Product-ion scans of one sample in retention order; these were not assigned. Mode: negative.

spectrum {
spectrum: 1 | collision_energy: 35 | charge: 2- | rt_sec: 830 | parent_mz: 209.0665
#m/z (Th);I(rel)
85.0184;117
86.9220;144
97.0982;26
98.9330;64
110.9783;110
114.8526;39
129.0264;1000
141.0499;85
158.9293;466
}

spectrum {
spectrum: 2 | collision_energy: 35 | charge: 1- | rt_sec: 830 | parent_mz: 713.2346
#m/z (Th);I(rel)
209.0467;1000
210.1250;242
351.3170;168
362.4058;155
503.2576;285
504.2864;188
683.5143;86
695.0859;167
}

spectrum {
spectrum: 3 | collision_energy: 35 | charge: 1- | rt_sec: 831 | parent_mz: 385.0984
#m/z (Th);I(rel)
114.9804;26
174.9983;1000
209.1143;272
}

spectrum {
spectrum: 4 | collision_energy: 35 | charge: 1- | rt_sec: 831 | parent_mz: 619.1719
#m/z (Th);I(rel)
275.0988;28
309.1833;22
310.3096;23
393.1996;32
411.3118;80
429.2443;972
453.2469;55
471.3086;367
493.3270;22
525.3181;97
543.2587;561
569.3575;55
575.2823;61
587.2439;1000
601.2693;298
}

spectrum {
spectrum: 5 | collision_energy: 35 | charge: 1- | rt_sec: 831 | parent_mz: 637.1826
#m/z (Th);I(rel)
235.0341;62
256.9005;82
266.8582;39
295.2484;1000
301.3584;24
325.2030;89
347.2256;106
383.0359;45
427.1771;23
433.3287;38
461.1710;38
467.2216;63
475.6700;37
503.2202;253
507.0382;26
513.1557;26
515.2957;38
563.3871;61
591.2853;35
593.3189;142
599.2657;37
619.3506;91
}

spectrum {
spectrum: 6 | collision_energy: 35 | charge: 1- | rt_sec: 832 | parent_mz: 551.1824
#m/z (Th);I(rel)
208.8844;288
263.2091;383
286.2910;274
337.3135;760
375.1337;173
448.9535;1000
465.0576;391
533.1142;288
}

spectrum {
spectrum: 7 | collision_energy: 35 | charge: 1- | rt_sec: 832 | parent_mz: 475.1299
#m/z (Th);I(rel)
154.1113;128
164.8664;448
174.1275;262
180.9561;638
206.2261;54
261.9511;233
287.1864;141
298.3057;111
343.2379;292
345.0738;80
353.2960;85
355.2178;293
359.0632;182
385.2068;518
395.2306;287
412.8686;64
413.6636;343
431.5067;136
439.0136;339
441.2309;77
445.1165;1000
457.2599;838
}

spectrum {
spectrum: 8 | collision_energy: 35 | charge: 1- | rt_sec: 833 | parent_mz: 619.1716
#m/z (Th);I(rel)
309.1046;33
310.2646;45
317.2150;23
343.1044;20
393.0562;36
411.2798;43
429.2385;946
453.1996;64
471.2628;346
488.2086;29
493.2469;21
525.2266;90
543.2255;572
569.2465;34
575.3969;67
587.3055;1000
600.4023;26
601.3515;241
}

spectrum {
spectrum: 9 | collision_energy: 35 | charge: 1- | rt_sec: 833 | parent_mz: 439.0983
#m/z (Th);I(rel)
169.1118;156
228.8100;96
240.9994;1000
257.1322;426
258.8613;218
263.0519;152
302.0808;113
307.3112;57
337.2604;181
366.7107;116
377.3440;73
387.0748;235
395.3426;293
420.6995;713
421.4509;390
}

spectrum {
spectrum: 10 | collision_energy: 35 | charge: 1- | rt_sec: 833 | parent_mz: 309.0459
#m/z (Th);I(rel)
115.0115;60
129.0576;69
132.9414;1000
144.9216;65
160.9719;59
169.0812;20
175.0098;171
179.1057;58
180.9672;58
213.0050;32
257.0981;594
274.1340;34
275.2158;700
290.9952;571
}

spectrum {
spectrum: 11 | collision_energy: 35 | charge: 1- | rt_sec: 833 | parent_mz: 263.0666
#m/z (Th);I(rel)
227.1016;36
245.0535;1000
}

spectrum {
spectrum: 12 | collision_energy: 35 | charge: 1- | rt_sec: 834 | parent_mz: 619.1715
#m/z (Th);I(rel)
275.1749;29
309.1814;72
310.2389;29
311.1995;47
317.2364;27
411.2735;62
429.2529;853
453.2310;81
471.3077;297
488.3825;29
525.3309;81
543.3658;499
569.3687;60
575.3967;46
587.3258;1000
600.2805;21
601.3069;222
}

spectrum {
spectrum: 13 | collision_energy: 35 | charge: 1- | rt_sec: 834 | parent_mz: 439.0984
#m/z (Th);I(rel)
241.0165;1000
263.2695;130
307.0001;72
310.1021;45
360.9086;231
393.1253;64
420.4956;271
421.2263;171
}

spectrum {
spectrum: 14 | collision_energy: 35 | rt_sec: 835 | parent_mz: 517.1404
#m/z (Th);I(rel)
175.1015;172
291.2672;172
396.1967;69
429.2241;1000
475.2545;83
}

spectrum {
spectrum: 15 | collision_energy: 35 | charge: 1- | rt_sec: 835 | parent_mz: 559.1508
#m/z (Th);I(rel)
205.2318;167
222.9493;167
241.1977;492
307.1210;223
333.2326;125
339.1981;308
355.4089;295
383.2438;1000
389.3239;196
429.3378;127
455.3635;250
457.3090;88
528.4994;842
}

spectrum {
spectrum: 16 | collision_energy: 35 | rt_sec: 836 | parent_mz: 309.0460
#m/z (Th);I(rel)
114.9065;51
129.0518;109
132.9362;865
144.9567;92
161.0533;96
175.0275;121
179.0832;85
181.0540;72
199.1392;21
213.1719;55
245.0057;21
257.0201;955
274.1346;61
275.0919;1000
291.1368;771
}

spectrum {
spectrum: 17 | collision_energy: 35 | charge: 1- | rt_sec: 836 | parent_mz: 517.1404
#m/z (Th);I(rel)
226.9527;209
385.2492;236
411.2378;176
429.2435;1000
457.0587;93
487.4240;124
}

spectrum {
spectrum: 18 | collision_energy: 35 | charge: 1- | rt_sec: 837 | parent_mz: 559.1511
#m/z (Th);I(rel)
216.8599;316
241.2421;235
275.2248;490
307.2095;90
340.8035;115
359.2253;552
382.4161;98
383.3248;238
397.2173;564
457.2198;824
468.8953;127
477.1650;333
479.2398;206
487.2587;207
541.2581;1000
}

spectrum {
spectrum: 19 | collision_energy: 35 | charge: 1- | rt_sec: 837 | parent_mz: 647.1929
#m/z (Th);I(rel)
287.0675;43
308.9037;101
330.9232;67
393.3606;65
421.2125;41
423.0101;157
437.2747;228
439.2544;199
453.3289;41
457.2832;133
465.3939;155
470.9942;992
471.8447;318
489.1866;39
499.3453;334
511.2333;235
519.1088;207
543.4391;108
549.2804;60
553.3988;62
561.3948;31
587.3317;146
605.3151;324
629.2590;1000
}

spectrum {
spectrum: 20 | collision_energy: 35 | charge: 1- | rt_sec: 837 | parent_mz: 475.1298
#m/z (Th);I(rel)
133.0304;1000
181.0246;528
217.1027;303
283.7282;600
295.0160;628
336.9968;127
339.3650;628
341.1775;560
343.2102;173
355.2423;126
359.1715;194
375.1038;155
377.1858;63
385.1941;114
387.2561;497
431.2675;200
438.0664;116
441.1902;63
456.3058;272
457.3309;478
}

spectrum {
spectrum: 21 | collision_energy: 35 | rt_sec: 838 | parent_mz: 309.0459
#m/z (Th);I(rel)
114.9796;43
128.9941;112
132.9895;709
145.0676;95
161.0054;117
174.9908;102
179.0814;85
180.9778;98
213.1811;35
257.0277;948
274.2524;68
275.2025;1000
291.0216;875
}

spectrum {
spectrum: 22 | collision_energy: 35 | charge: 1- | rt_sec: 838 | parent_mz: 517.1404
#m/z (Th);I(rel)
417.2861;120
429.0421;851
481.1960;92
499.4169;1000
}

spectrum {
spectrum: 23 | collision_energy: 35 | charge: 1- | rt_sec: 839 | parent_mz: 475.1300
#m/z (Th);I(rel)
132.9873;1000
180.0537;86
181.0227;366
184.8678;83
222.9261;93
247.1422;151
265.2931;64
309.0593;74
312.9730;199
337.3111;125
342.3690;243
353.2187;79
376.7530;147
392.4013;130
398.3148;109
413.1313;266
414.8895;254
429.2561;147
437.2358;104
437.9529;160
439.2216;65
445.4598;119
457.1177;264
457.9965;202
}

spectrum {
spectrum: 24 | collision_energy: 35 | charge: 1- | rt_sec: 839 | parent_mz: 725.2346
#m/z (Th);I(rel)
383.2803;1000
}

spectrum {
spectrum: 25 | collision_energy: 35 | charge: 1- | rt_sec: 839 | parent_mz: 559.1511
#m/z (Th);I(rel)
240.8224;141
249.2213;58
251.1438;351
257.1439;100
278.7163;49
283.0848;110
288.9416;95
307.3447;107
339.3929;629
341.0546;25
378.9637;69
381.4035;102
391.0262;41
396.8035;25
411.3387;53
429.3014;943
443.3126;61
498.9455;78
515.0373;111
541.1406;1000
}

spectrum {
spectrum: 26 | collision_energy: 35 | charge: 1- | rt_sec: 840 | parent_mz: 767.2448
#m/z (Th);I(rel)
245.1170;22
263.1312;89
383.2336;1000
545.2738;23
563.2578;21
643.0530;123
687.1840;28
735.4997;20
}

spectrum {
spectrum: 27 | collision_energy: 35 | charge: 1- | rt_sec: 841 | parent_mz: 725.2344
#m/z (Th);I(rel)
383.1829;1000
}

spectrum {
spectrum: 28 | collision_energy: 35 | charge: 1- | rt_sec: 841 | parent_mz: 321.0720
#m/z (Th);I(rel)
241.1166;347
261.0108;42
303.0251;1000
}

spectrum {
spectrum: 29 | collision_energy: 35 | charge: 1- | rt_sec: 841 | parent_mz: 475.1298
#m/z (Th);I(rel)
134.0018;175
181.1400;215
227.2774;176
299.9708;745
312.1514;238
327.3976;127
337.2155;138
343.1631;295
359.7368;130
389.1534;286
396.2962;158
397.1883;133
412.2657;360
417.1014;104
457.9083;1000
459.1162;113
}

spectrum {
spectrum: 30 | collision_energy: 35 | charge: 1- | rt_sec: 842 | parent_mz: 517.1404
#m/z (Th);I(rel)
195.0599;272
274.0548;99
308.1064;650
310.2304;295
343.1159;173
355.9375;133
373.7305;310
399.1292;146
419.7343;125
430.1021;618
438.4906;128
482.1465;208
485.9854;151
500.2205;1000
500.9347;65
}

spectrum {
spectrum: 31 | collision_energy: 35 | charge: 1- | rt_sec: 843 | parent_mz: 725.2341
#m/z (Th);I(rel)
383.1936;1000
}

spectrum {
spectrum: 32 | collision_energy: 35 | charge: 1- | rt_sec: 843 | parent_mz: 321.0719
#m/z (Th);I(rel)
241.0432;318
260.9545;54
303.0453;1000
}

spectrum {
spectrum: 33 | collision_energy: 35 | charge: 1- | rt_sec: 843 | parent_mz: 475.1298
#m/z (Th);I(rel)
164.9678;75
181.2288;217
269.3379;53
291.2497;47
298.1288;109
300.0251;51
340.3035;125
345.1402;104
346.1042;60
360.3974;48
377.2332;132
385.1346;122
432.2360;195
440.5400;66
454.2420;365
457.1707;1000
458.2356;127
}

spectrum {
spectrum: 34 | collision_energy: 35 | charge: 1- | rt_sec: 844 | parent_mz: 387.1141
#m/z (Th);I(rel)
299.1429;32
341.1589;1000
}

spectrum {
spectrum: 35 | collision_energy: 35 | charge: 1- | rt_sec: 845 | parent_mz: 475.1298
#m/z (Th);I(rel)
133.8401;121
170.9781;259
181.1207;387
217.9569;205
253.2748;202
257.1044;98
270.9214;134
274.8044;166
300.0714;271
338.2318;85
341.9290;259
359.3500;75
360.4459;153
385.4227;124
386.0612;294
394.1994;176
415.9321;238
432.2658;238
457.4740;1000
458.2640;43
}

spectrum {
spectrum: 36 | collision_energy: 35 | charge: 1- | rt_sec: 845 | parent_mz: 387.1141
#m/z (Th);I(rel)
341.2384;1000
}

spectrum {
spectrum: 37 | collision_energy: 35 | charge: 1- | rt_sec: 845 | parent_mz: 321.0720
#m/z (Th);I(rel)
241.0487;360
261.0388;72
303.0311;1000
}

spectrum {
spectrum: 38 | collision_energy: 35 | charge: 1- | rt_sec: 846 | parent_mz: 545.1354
#m/z (Th);I(rel)
159.0627;87
175.0208;34
202.9997;657
206.9027;100
273.2018;161
300.9962;28
307.0809;112
331.3237;177
333.0801;779
341.1883;77
345.0677;911
351.1970;147
369.1595;1000
376.9841;87
413.0411;196
431.1472;545
439.1862;102
441.0753;321
457.3839;159
500.9781;88
509.0045;282
527.0965;520
}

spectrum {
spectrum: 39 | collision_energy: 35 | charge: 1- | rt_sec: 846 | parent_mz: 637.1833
#m/z (Th);I(rel)
252.1378;26
295.2210;1000
359.3866;31
395.3829;46
461.3757;78
503.2686;40
517.1351;23
539.2433;82
547.4327;27
593.3510;37
601.1375;44
601.7558;42
619.4046;181
}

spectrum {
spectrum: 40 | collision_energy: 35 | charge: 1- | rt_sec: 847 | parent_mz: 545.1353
#m/z (Th);I(rel)
157.1063;204
175.0103;27
203.1322;517
206.9347;190
211.0094;79
273.1647;107
301.3646;92
307.2584;141
321.1005;62
333.0958;933
345.2007;1000
351.1796;532
352.0932;106
369.1353;195
383.3755;147
397.2417;57
413.2143;868
429.1202;185
431.0691;578
457.2762;83
485.1663;42
501.1909;66
503.3504;66
527.3610;218
528.0742;87
}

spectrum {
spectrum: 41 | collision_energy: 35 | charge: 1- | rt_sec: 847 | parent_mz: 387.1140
#m/z (Th);I(rel)
341.1719;1000
}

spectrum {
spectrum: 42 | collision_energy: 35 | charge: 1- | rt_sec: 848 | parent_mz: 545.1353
#m/z (Th);I(rel)
203.0341;1000
204.0792;661
226.9558;67
315.8315;189
342.3083;109
345.2351;130
346.1366;140
365.0122;99
368.1206;142
398.2347;355
414.1729;468
424.3490;271
432.1666;399
440.3614;499
448.3259;277
483.8218;155
499.5151;160
502.1247;588
516.3970;711
527.2080;198
528.1047;487
}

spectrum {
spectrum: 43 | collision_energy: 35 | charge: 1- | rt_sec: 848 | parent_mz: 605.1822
#m/z (Th);I(rel)
181.0736;22
205.1067;23
215.1347;30
220.9981;23
245.0248;49
265.0452;178
283.1157;139
287.1386;31
311.0681;36
317.1603;130
329.2800;115
359.3200;24
377.2357;27
395.2262;33
397.2446;121
415.1874;101
427.1357;30
429.3348;138
457.3717;37
471.1093;31
472.3129;35
511.4070;28
529.2538;115
544.1089;75
555.4368;35
569.6255;31
573.3370;1000
587.1308;110
}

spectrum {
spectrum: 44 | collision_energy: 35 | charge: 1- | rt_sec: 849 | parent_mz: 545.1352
#m/z (Th);I(rel)
203.0589;1000
207.1422;46
272.9085;55
305.3399;30
309.2163;25
332.9730;41
341.2075;38
345.0711;107
351.1426;33
364.9177;25
369.2137;272
383.1282;33
429.4244;31
431.0905;270
432.2712;54
447.4175;52
483.1863;82
503.5247;41
527.2086;64
}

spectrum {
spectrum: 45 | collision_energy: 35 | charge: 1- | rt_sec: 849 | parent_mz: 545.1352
#m/z (Th);I(rel)
203.0275;1000
204.0932;499
328.2087;93
334.2473;224
345.0797;293
346.3769;129
351.1302;241
370.3497;125
396.2557;163
411.9371;43
422.1294;255
431.8864;167
439.2999;78
447.9791;23
502.0721;329
504.3040;55
528.0961;169
}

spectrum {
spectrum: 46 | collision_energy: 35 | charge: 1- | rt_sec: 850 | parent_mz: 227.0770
#m/z (Th);I(rel)
129.0703;31
181.0212;1000
}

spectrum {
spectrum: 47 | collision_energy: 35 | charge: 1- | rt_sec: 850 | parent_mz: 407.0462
#m/z (Th);I(rel)
133.1310;156
146.1261;90
147.0877;104
203.0361;1000
215.0835;201
219.1455;146
229.2200;178
247.2204;141
259.1746;197
273.0551;39
285.1019;153
287.2390;220
291.0479;268
297.0834;92
309.2196;209
317.0409;110
319.0856;98
347.1600;109
371.2103;233
389.1880;956
}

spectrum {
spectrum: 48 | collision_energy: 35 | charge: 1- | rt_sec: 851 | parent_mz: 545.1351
#m/z (Th);I(rel)
160.9436;70
203.0101;1000
203.9409;533
232.1155;36
345.1470;35
346.0887;191
351.1855;99
352.2011;212
369.3083;197
411.9734;72
414.2661;39
430.4035;122
448.2921;60
453.9915;166
474.3425;109
484.2724;54
502.3543;72
510.0253;103
528.2590;182
}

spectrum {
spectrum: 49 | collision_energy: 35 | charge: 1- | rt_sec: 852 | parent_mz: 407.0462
#m/z (Th);I(rel)
142.8175;289
147.1955;171
173.0124;87
180.9322;201
199.1263;42
203.0011;1000
221.1272;325
247.1854;150
257.0277;183
259.1105;651
269.2263;126
271.2920;345
273.3217;116
275.2161;281
286.8600;232
301.2206;161
303.2841;111
331.1396;70
333.1907;352
345.1096;373
346.8832;142
361.3050;322
363.3282;48
369.2700;63
389.1170;903
}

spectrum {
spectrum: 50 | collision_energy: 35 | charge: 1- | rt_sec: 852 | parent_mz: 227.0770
#m/z (Th);I(rel)
129.0301;38
180.9980;1000
}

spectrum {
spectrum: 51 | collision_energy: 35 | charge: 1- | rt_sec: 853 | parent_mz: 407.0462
#m/z (Th);I(rel)
169.1454;35
203.0190;1000
250.9311;62
258.8718;200
261.2299;39
275.1335;27
282.8159;50
291.0873;69
309.2042;39
315.0772;27
343.1628;27
345.2504;26
347.3242;37
357.2195;24
388.2625;58
389.1016;372
}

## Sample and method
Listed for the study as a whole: Petroselinum crispum, blank sample
Instrument: LTQ-FT (Thermo Fisher Scientific)
Sample: treatment: cultivation shelf grown, 15N labeled; organism: Petroselinum crispum; tissue: root; cultivar: Paramount
Title: LC-MS analysis of parsley
